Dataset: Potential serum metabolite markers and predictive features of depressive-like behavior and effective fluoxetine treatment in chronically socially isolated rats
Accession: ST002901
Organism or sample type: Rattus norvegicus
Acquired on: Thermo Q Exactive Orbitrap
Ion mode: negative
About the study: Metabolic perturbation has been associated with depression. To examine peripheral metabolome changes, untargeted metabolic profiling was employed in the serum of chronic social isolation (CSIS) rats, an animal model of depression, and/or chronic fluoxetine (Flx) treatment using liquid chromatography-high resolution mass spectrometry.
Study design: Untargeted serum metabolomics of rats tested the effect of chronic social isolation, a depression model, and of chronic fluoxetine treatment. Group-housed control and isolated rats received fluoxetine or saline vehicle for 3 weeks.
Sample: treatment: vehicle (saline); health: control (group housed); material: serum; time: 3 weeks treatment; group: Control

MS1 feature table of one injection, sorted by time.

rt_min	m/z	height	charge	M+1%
8.46	184.0753	3.3e5	-	-
8.46	846.5871	2.4e5	1	51
8.46	520.2675	2.0e5	1	30
8.46	774.5298	1.9e5	1	41
8.46	209.0672	1.6e5	1	7
8.46	225.5495	1.4e5	-	-
8.46	522.2836	1.3e5	1	38
8.46	844.5705	1.2e5	1	49
8.46	186.0723	9.5e4	-	-
8.46	137.0255	9.2e4	1	12
8.46	233.1548	1.8e4	-	-
8.52	248.1140	3.1e5	-	-
8.52	764.5818	2.9e5	1	36
8.52	790.5970	1.7e5	1	52
8.52	764.5456	1.4e5	-	-
8.52	816.5392	9.0e4	1	50
8.52	751.5332	8.6e4	-	-
8.52	255.0722	5.9e4	-	-
8.52	792.5752	5.2e4	-	-
8.52	576.2957	4.7e4	-	-
8.57	161.0465	4.8e5	-	-
8.57	285.0826	3.4e5	1	11
8.57	144.1041	2.5e5	-	-
8.57	188.0936	2.2e5	-	-
8.57	858.5504	1.8e5	-	-
8.57	131.0362	1.6e5	-	-
8.57	293.1757	1.6e5	-	-
8.57	306.9992	1.4e5	-	-
8.57	239.0776	1.3e5	-	-
8.57	267.0721	8.5e4	-	-
8.57	874.5447	8.0e4	1	46
8.57	329.1089	7.7e4	-	-
8.57	145.0518	7.3e4	-	-
8.57	299.0981	7.2e4	-	-
8.57	178.8812	6.4e4	-	-
8.57	159.0673	4.3e4	-	-
8.57	138.0318	3.8e4	-	-
8.57	92.9755	3.7e4	-	-
8.57	860.5614	3.6e4	-	-
8.57	835.5539	2.9e4	-	-
8.57	114.0207	2.2e4	-	-
8.57	180.8795	2.0e4	-	-
8.57	118.0523	1.9e4	-	-
8.62	126.9372	5.3e5	-	-
8.62	75.0089	4.6e5	-	-
8.62	310.1506	3.4e5	-	-
8.62	144.0466	3.0e5	-	-
8.62	137.1057	2.9e5	-	-
8.62	329.0925	2.5e5	-	-
8.62	116.9299	1.8e5	-	-
8.62	157.0991	1.6e5	-	-
8.62	230.9970	1.5e5	-	-
8.62	245.0433	1.0e5	-	-
8.62	198.9924	1.0e5	-	-
8.62	275.0539	9.3e4	-	-
8.62	457.2360	8.8e4	1	37
8.62	85.0299	7.1e4	-	-
8.62	433.2359	6.5e4	-	-
8.62	137.9878	6.4e4	-	-
8.62	89.0346	5.7e4	-	-
8.62	144.0314	5.5e4	-	-
8.62	524.2987	5.4e4	-	-
8.62	191.0205	5.3e4	-	-
8.62	265.1478	4.8e4	-	-
8.62	135.9721	3.8e4	-	-
8.62	262.1294	3.4e4	-	-
8.62	126.0209	3.3e4	-	-
8.62	125.0256	3.2e4	-	-
8.62	179.0650	3.2e4	-	-
8.62	83.0144	3.1e4	-	-
8.62	78.9862	3.0e4	-	-
8.62	120.0136	2.8e4	-	-
8.62	103.0047	2.8e4	-	-
8.62	160.0449	2.7e4	-	-
8.62	166.0155	2.6e4	-	-
8.62	117.9300	1.9e4	-	-
8.62	208.0548	1.8e4	-	-
8.62	159.1036	1.5e4	-	-
8.62	125.9301	1.4e4	-	-
8.68	133.0155	5.4e5	1	4
8.68	147.0310	4.7e5	1	5
8.68	231.9319	3.1e5	-	-
8.68	86.0001	2.5e5	-	-
8.68	117.0206	2.0e5	-	-
8.68	118.9054	1.7e5	-	-
8.68	356.0984	1.5e5	-	-
8.68	774.8399	9.0e4	-	-
8.68	338.0884	6.8e4	-	-
8.68	116.0365	5.7e4	-	-
8.68	89.0154	5.7e4	-	-
8.68	161.0102	5.1e4	-	-
8.68	205.0722	3.3e4	-	-
8.68	221.1549	1.5e4	-	-
8.68	89.0393	1.4e4	-	-
8.73	66.0097	8.9e4	-	-
8.73	293.0489	7.9e4	-	-
8.73	133.0518	6.8e4	-	-
8.73	96.0099	6.7e4	-	-
8.73	89.0166	6.6e4	-	-
8.73	120.9025	5.9e4	-	-
8.73	223.0399	5.7e4	-	-
8.73	130.9311	5.4e4	-	-
8.73	187.9426	5.1e4	-	-
8.73	160.8979	4.9e4	-	-
8.73	227.1406	3.3e4	-	-
8.73	157.8730	3.2e4	-	-
8.73	115.0049	3.1e4	-	-
8.73	89.0072	2.5e4	-	-
8.73	116.0730	2.3e4	-	-
8.73	89.0421	2.2e4	-	-
8.73	240.9791	2.0e4	-	-
8.73	193.0724	1.8e4	-	-
8.73	205.9790	1.7e4	-	-
8.73	110.0008	1.7e4	-	-
8.73	82.9464	1.2e4	-	-
8.79	316.1148	4.6e5	-	-
8.79	315.0931	2.6e5	-	-
8.79	430.1731	1.0e5	-	-
8.79	131.0474	3.6e4	-	-
8.79	294.1792	3.0e4	-	-
8.79	114.0209	2.6e4	-	-
8.84	276.0174	4.2e5	-	-
8.84	855.6605	4.0e5	1	58
8.84	89.0275	3.1e5	-	-
8.84	175.0368	2.1e5	-	-
8.84	137.1056	2.0e5	-	-
8.84	829.6444	1.8e5	-	-
8.84	132.0314	1.3e5	-	-
8.84	190.1092	1.2e5	-	-
8.84	266.0880	1.1e5	-	-
8.84	497.0761	1.1e5	-	-
8.84	845.6758	5.6e4	-	-
8.84	145.0629	3.6e4	-	-
8.84	139.0519	2.6e4	-	-
8.90	773.5817	1.7e5	-	-
8.90	831.6598	9.2e4	1	53
8.90	803.6289	5.2e4	-	-
8.90	128.0729	1.6e4	-	-
8.95	71.0139	3.3e5	-	-
8.95	687.5370	2.8e5	-	-
8.95	775.5973	2.7e5	-	-
8.95	381.1875	1.8e5	-	-
8.95	143.0715	5.3e4	-	-
8.95	762.5843	4.0e4	-	-
8.95	187.0982	3.2e4	-	-
8.95	173.0826	2.8e4	-	-
9.01	378.2415	5.4e5	-	-
9.01	169.0991	4.0e5	-	-
9.01	216.0365	1.8e5	-	-
9.01	180.0345	1.5e5	-	-
9.01	198.0235	6.6e4	-	-
9.01	146.0469	4.8e4	-	-
9.06	147.0310	3.8e5	-	-
9.06	748.4262	2.3e5	-	-
9.06	120.0396	3.0e4	-	-
9.12	612.3881	2.8e5	-	-
9.12	266.0881	2.7e5	-	-
9.12	586.3163	1.5e5	-	-
9.12	163.0622	7.1e4	-	-
9.12	279.2327	6.8e4	-	-
9.17	552.3311	3.1e5	1	24
9.17	608.3574	2.9e5	1	43
9.17	562.3160	2.5e5	-	-
9.17	62.9284	1.4e5	-	-
9.17	744.3939	1.4e5	-	-
9.17	256.0595	1.3e5	-	-
9.17	141.0859	1.0e5	-	-
9.17	494.3258	8.0e4	-	-
9.17	258.0565	4.8e4	-	-
9.23	132.8690	5.1e5	-	-
9.23	584.3569	4.5e5	-	-
9.23	154.0586	3.0e5	-	-
9.23	720.3943	2.6e5	-	-
9.23	255.2330	2.5e5	-	-
9.23	135.0860	2.0e5	-	-
9.28	152.9873	5.0e5	-	-
9.28	478.2931	4.0e5	1	26
9.28	544.3173	2.5e5	1	22
9.28	144.0678	5.3e4	-	-
9.28	90.0195	3.9e4	-	-
9.34	578.3017	4.7e5	1	27
9.34	452.2783	4.3e5	-	-
9.34	175.0256	4.2e5	-	-
9.34	466.2939	2.7e5	-	-
9.34	136.8643	1.9e5	-	-
9.34	192.0520	1.4e5	-	-
9.34	734.3651	1.3e5	-	-
9.34	187.1096	1.2e5	-	-
9.34	184.0984	1.1e5	-	-
9.34	187.9426	5.4e4	-	-
9.39	285.0614	5.2e5	-	-
9.39	70.9461	4.1e5	-	-
9.39	544.3356	2.9e5	-	-
9.39	594.2969	2.9e5	-	-
9.39	380.2574	2.3e5	-	-
9.39	86.0001	2.1e5	-	-
9.39	604.3245	1.2e5	-	-
9.39	355.0674	1.1e5	-	-
9.39	268.9970	9.6e4	-	-
9.45	570.2966	2.8e5	-	-
